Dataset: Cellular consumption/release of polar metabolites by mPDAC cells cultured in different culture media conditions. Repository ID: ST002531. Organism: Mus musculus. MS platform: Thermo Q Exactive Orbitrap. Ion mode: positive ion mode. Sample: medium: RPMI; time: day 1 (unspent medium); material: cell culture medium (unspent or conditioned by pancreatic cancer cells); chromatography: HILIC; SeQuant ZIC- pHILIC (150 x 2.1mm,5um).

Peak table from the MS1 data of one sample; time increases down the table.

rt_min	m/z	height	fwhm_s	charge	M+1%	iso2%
14.71	341.049	3.8e5	10	-	-	-
14.71	340.680	3.0e5	8	-	-	-
14.71	211.764	2.1e5	12	-	-	-
14.71	184.730	2.0e5	26	-	-	-
14.71	181.165	2.0e5	13	-	-	-
14.71	98.831	2.0e5	24	-	-	-
14.71	144.157	2.0e5	25	-	-	-
14.71	72.081	1.7e5	12	-	-	-
14.71	96.145	1.5e5	7	-	-	-
14.71	138.050	1.4e5	5	-	-	-
14.73	175.058	5.9e5	7	-	-	-
14.73	175.153	4.1e5	25	-	-	-
14.73	159.581	3.9e5	10	-	-	-
14.73	393.195	3.4e5	18	-	-	-
14.73	523.459	3.4e5	20	-	-	-
14.73	182.146	2.8e5	24	-	-	-
14.73	424.006	2.8e5	32	-	-	-
14.73	131.129	2.6e5	29	-	-	-
14.73	290.270	2.4e5	11	-	-	-
14.73	175.169	2.2e5	24	-	-	-
14.73	149.337	2.2e5	26	-	-	-
14.73	107.608	2.1e5	26	-	-	-
14.73	128.710	1.9e5	19	-	-	-
14.73	136.105	1.8e5	23	-	-	-
14.73	271.459	1.7e5	5	-	-	-
14.73	329.139	1.6e5	12	-	-	-
14.73	78.775	1.6e5	27	-	-	-
14.73	141.667	1.4e5	10	-	-	-
14.73	85.196	9.9e4	7	-	-	-
14.75	87.079	3.9e5	20	-	-	-
14.75	175.169	3.0e5	8	-	-	-
14.75	175.068	2.1e5	11	-	-	-
14.75	181.123	2.0e5	17	-	-	-
14.75	89.217	1.9e5	26	-	-	-
14.75	94.785	1.8e5	15	-	-	-
14.75	74.232	1.7e5	25	-	-	-
14.75	138.060	1.5e5	13	-	-	-
14.77	175.146	5.2e5	11	-	-	-
14.77	177.120	5.0e5	24	-	-	-
14.77	203.121	2.7e5	30	-	-	-
14.77	411.563	1.4e5	15	-	-	-
14.77	82.647	1.2e5	12	-	-	-
14.79	74.079	3.0e5	15	-	-	-
14.79	74.024	2.4e5	13	-	-	-
14.79	384.587	1.4e5	18	-	-	-
14.79	320.606	1.4e5	14	-	-	-
14.81	586.862	2.1e5	29	-	-	-
14.83	177.127	3.3e5	7	-	-	-
14.83	553.967	2.3e5	10	-	-	-
14.83	464.304	1.3e5	7	-	-	-
14.85	188.501	1.5e5	8	-	-	-
14.87	668.189	2.1e5	7	-	-	-
14.87	469.814	1.5e5	12	-	-	-
14.87	294.449	1.4e5	14	-	-	-
14.87	261.059	1.1e5	8	-	-	-
14.87	109.809	1.1e5	10	-	-	-
14.89	181.132	3.8e5	12	-	-	-
14.89	424.125	2.2e5	8	-	-	-
14.89	224.330	1.2e5	7	-	-	-
14.89	85.207	1.1e5	12	-	-	-
14.89	160.181	9.6e4	20	-	-	-
14.89	138.042	9.2e4	8	-	-	-
14.89	360.173	8.8e4	11	-	-	-
14.89	541.358	7.5e4	12	-	-	-
14.91	668.230	1.8e5	16	-	-	-
14.91	98.832	1.0e5	12	-	-	-
14.91	287.221	9.9e4	17	-	-	-
14.91	74.231	8.7e4	8	-	-	-
14.91	109.254	5.8e4	7	-	-	-
14.93	181.149	3.2e5	21	-	-	-
14.93	181.133	3.2e5	6	-	-	-
14.93	175.060	2.0e5	10	-	-	-
14.93	662.503	1.5e5	12	-	-	-
14.93	250.891	1.1e5	12	-	-	-
14.93	74.853	7.6e4	14	-	-	-
14.93	116.000	6.7e4	8	-	-	-
14.93	74.223	6.3e4	13	-	-	-
14.93	88.800	5.9e4	12	-	-	-
14.95	175.153	2.6e5	25	-	-	-
14.95	159.572	2.5e5	12	-	-	-
14.95	157.109	2.5e5	13	-	-	-
14.95	146.082	1.4e5	11	-	-	-
14.95	98.824	8.3e4	10	-	-	-
14.97	206.175	7.4e4	12	-	-	-
14.97	155.739	7.1e4	14	-	-	-
14.97	138.055	7.0e4	7	-	-	-
14.97	111.505	6.7e4	12	-	-	-
14.97	115.978	6.7e4	8	-	-	-
14.97	73.610	4.4e4	18	-	-	-
14.99	312.404	6.4e4	16	-	-	-
14.99	138.006	5.7e4	12	-	-	-
15.01	175.088	1.9e5	13	-	-	-
15.01	350.413	1.0e5	11	-	-	-
15.01	151.097	8.0e4	11	-	-	-
15.01	232.650	7.7e4	18	-	-	-
15.01	340.858	7.3e4	7	-	-	-
15.01	88.803	4.5e4	11	-	-	-
15.03	341.040	9.8e4	8	-	-	-
15.03	139.051	5.3e4	28	-	-	-
15.03	115.994	5.2e4	10	-	-	-
